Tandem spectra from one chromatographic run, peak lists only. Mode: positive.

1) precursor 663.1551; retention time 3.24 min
355.0447[100]
356.0483[20]
622.0287[14]

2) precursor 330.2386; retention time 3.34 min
72.0817[68]
86.0978[6]
107.0501[6]
129.1016[11]
132.1033[8]
137.0585[5]
149.0590[17]
171.1488[100]
172.1527[10]
181.0328[4]
199.1454[10]
231.1693[21]

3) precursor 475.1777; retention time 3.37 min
86.0972[4]
209.1158[12]
227.1248[17]
245.0630[5]
255.1218[6]
269.1057[5]
289.0514[7]
371.1735[4]
389.1768[24]
390.1806[4]
431.1898[92]
432.1951[22]
433.1899[4]
475.1779[100]

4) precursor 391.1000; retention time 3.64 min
85.0292[2]
120.0787[3]
129.1017[2]
147.0411[2]
185.0412[5]
201.0031[4]
219.0174[7]
228.0391[6]
229.0459[19]
230.0510[2]
237.0283[9]
263.0199[2]
281.0345[7]
391.1003[100]

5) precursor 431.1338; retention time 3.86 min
86.0977[13]
135.0815[13]
143.1189[5]
159.0860[7]
173.1211[5]
183.1133[4]
187.0400[11]
200.1380[5]
229.0848[8]
237.0251[5]
247.1020[5]
254.1612[5]
345.0595[4]
431.1302[100]

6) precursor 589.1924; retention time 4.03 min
86.0964[23]
129.1017[20]
137.0584[100]
161.0601[24]
175.0750[35]
187.0746[26]
215.1383[17]
251.1064[25]
279.1013[36]
280.1046[15]
291.1003[26]
311.1282[77]
323.1316[29]
558.0093[18]

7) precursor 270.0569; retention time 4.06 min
91.0549[100]
98.9759[58]
112.9903[24]
116.9857[33]
131.0018[19]
134.9960[19]
140.9864[13]
158.9957[62]
173.0119[19]
177.0067[50]
191.0212[25]
195.0173[19]
201.0080[16]
219.0173[18]

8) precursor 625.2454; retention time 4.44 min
477.9890[5]
540.0063[11]
558.0155[4]
622.0284[100]
623.0317[26]

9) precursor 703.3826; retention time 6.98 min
360.1818[6]
524.2410[5]
541.3361[10]
644.0131[6]
703.3896[100]

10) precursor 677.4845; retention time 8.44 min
184.0786[5]
203.0503[14]
622.0426[6]
677.4848[100]

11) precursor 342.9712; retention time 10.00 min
88.0766[12]
340.3574[100]
341.3613[34]

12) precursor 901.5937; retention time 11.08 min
200.1203[5]
237.2183[4]
533.3283[4]
549.4958[3]
573.4894[10]
574.4958[5]
575.4987[17]
576.5021[4]
591.3876[5]
649.4094[6]
707.4617[5]
899.1226[4]
899.6110[4]
901.5991[100]

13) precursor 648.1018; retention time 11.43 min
389.2474[6]
438.2791[4]
622.4282[4]
646.5422[4]
648.1017[100]

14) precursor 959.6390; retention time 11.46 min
87.0459[3]
117.0905[4]
175.1298[4]
533.3281[4]
573.4900[5]
575.5047[3]
591.3746[4]
592.3711[3]
649.4098[7]
707.4518[9]
765.5013[6]
957.1639[6]
957.6606[5]
959.6390[100]

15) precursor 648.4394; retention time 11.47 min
394.2429[7]
423.2687[6]
632.4213[7]
648.4411[100]

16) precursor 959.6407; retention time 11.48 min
200.1214[5]
229.1462[5]
475.2846[6]
573.4843[4]
649.4143[9]
708.4691[4]
765.4863[4]
881.5853[5]
957.1684[4]
959.6377[100]

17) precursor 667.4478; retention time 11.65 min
423.2583[6]
651.7607[6]
652.1027[5]
667.4460[100]

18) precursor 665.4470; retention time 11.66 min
423.2599[82]
475.2948[100]
496.3305[72]
510.3322[72]
651.4388[86]

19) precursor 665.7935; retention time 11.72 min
452.2847[48]
533.3199[44]
651.4384[100]
662.7535[51]

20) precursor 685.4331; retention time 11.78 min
683.4382[3]
685.4345[100]

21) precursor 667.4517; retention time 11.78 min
496.2693[10]
552.3279[7]
608.4024[8]
667.4492[100]

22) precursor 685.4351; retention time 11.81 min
553.3404[1]
685.4351[100]

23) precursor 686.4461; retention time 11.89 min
452.2953[9]
533.3239[4]
591.3747[4]
671.1228[7]
671.4492[5]
683.4300[9]
686.4484[100]

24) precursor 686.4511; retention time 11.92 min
394.2516[5]
423.2713[4]
475.2913[4]
533.3265[4]
649.4123[6]
671.1149[5]
683.4313[6]
686.4457[100]

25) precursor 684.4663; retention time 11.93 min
452.2828[79]
475.2839[75]
510.8375[87]
597.3983[84]
671.1181[100]

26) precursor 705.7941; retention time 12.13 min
394.2429[4]
394.7405[4]
475.2838[6]
641.5107[13]
690.1189[5]
690.4710[5]
705.7980[100]

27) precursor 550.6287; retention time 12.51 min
282.3143[10]
550.6271[100]

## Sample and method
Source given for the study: food metagenome
Instrument: maXis
Study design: Untargeted LC-MS/MS foodomics survey of many different foods (plants, meats, fish, teas, nuts) extracted with ethanol. Each sample is a different food item, so the design is a catalogue of food types rather than an intervention.
Method: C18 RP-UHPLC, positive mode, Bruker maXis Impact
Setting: food
Material: fig
Extract: ethanol
Food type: Fig_raw
Study: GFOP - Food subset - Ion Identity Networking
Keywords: GFOP, Food, FoodOmics, untargeted metabolomics
